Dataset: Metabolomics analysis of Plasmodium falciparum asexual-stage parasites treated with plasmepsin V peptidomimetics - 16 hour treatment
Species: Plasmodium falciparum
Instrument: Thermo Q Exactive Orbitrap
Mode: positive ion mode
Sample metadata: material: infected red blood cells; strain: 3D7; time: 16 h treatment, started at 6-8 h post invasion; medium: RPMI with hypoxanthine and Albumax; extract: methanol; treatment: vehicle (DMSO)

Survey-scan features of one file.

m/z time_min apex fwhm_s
192.123 11.88 5.3e4 7
440.828 11.88 4.2e4 28
224.101 11.88 4.2e4 6
760.581 11.89 4.7e4 34
131.089 11.91 2.4e5 16
261.119 11.91 4.2e4 11
340.718 11.91 4.0e4 8
308.885 11.92 4.7e4 10
455.166 11.94 1.5e5 34
148.097 11.96 7.2e4 18
246.083 11.96 4.7e4 12
156.102 11.96 3.7e4 10
178.107 11.97 2.0e5 15
348.773 11.97 5.9e4 7
526.371 11.97 5.6e4 10
466.171 11.97 4.6e4 13
154.059 11.97 4.1e4 9
387.248 11.97 3.8e4 7
146.081 11.99 3.4e5 16
227.114 11.99 1.7e5 17
267.155 11.99 1.2e5 30
131.118 11.99 5.7e4 11
186.123 11.99 5.4e4 6
204.142 12.01 2.9e5 15
152.056 12.01 8.5e4 9
130.966 12.01 6.6e4 5
162.076 12.01 5.4e4 7
177.055 12.01 4.9e4 10
126.055 12.02 1.6e5 32
212.015 12.02 5.0e4 10
203.053 12.02 4.9e4 11
749.923 12.02 4.6e4 11
100.075 12.02 4.1e4 17
308.006 12.04 7.6e4 16
456.170 12.04 4.2e4 16
260.053 12.05 2.4e5 38
581.961 12.05 8.1e4 16
479.942 12.05 7.0e4 19
223.074 12.05 6.1e4 12
367.961 12.05 5.8e4 7
407.074 12.05 5.6e4 11
339.176 12.07 2.2e5 13
162.050 12.07 1.4e5 16
330.014 12.07 8.2e4 8
413.970 12.07 6.5e4 17
373.138 12.07 5.1e4 13
215.138 12.07 4.2e4 5
329.173 12.09 1.2e5 14
257.150 12.09 8.1e4 10
301.111 12.09 7.9e4 10
351.996 12.09 7.1e4 8
497.337 12.09 5.5e4 11
202.042 12.10 2.6e5 18
242.158 12.10 1.9e5 17
373.978 12.10 1.4e5 19
238.070 12.10 4.2e4 21
173.129 12.10 3.9e4 21
268.014 12.12 1.7e5 16
212.068 12.12 8.3e4 24
815.695 12.12 6.0e4 11
435.979 12.12 5.2e4 18
192.087 12.13 7.6e4 15
300.204 12.13 7.1e4 31
813.680 12.13 6.8e4 17
283.128 12.13 5.2e4 18
120.090 12.13 4.6e4 12
178.071 12.17 2.5e5 18
246.108 12.17 6.3e4 12
151.032 12.17 5.0e4 5
216.123 12.22 3.0e5 17
247.128 12.22 1.6e5 14
453.278 12.22 6.1e4 9
253.129 12.22 5.8e4 18
362.022 12.22 4.1e4 9
160.097 12.23 4.4e5 18
223.019 12.23 7.0e4 21
201.037 12.23 5.9e4 10
207.124 12.23 4.5e4 6
147.113 12.25 5.3e4 14
114.091 12.26 9.7e4 7
183.026 12.26 4.7e4 13
116.059 12.28 2.6e5 14
224.128 12.28 2.1e5 122
116.039 12.28 1.4e5 6
212.068 12.28 6.9e4 12
212.129 12.28 6.7e4 7
277.730 12.28 4.4e4 15
116.063 12.30 2.4e5 15
337.160 12.30 1.9e5 16
196.081 12.30 1.2e5 31
329.005 12.30 6.4e4 8
340.314 12.30 6.3e4 10
371.962 12.30 5.8e4 12
138.052 12.31 4.6e5 14
231.134 12.31 2.8e5 11
160.034 12.31 1.3e5 13
281.113 12.31 9.3e4 8
462.349 12.31 8.2e4 12
265.998 12.33 9.4e4 13
526.881 12.33 7.6e4 23
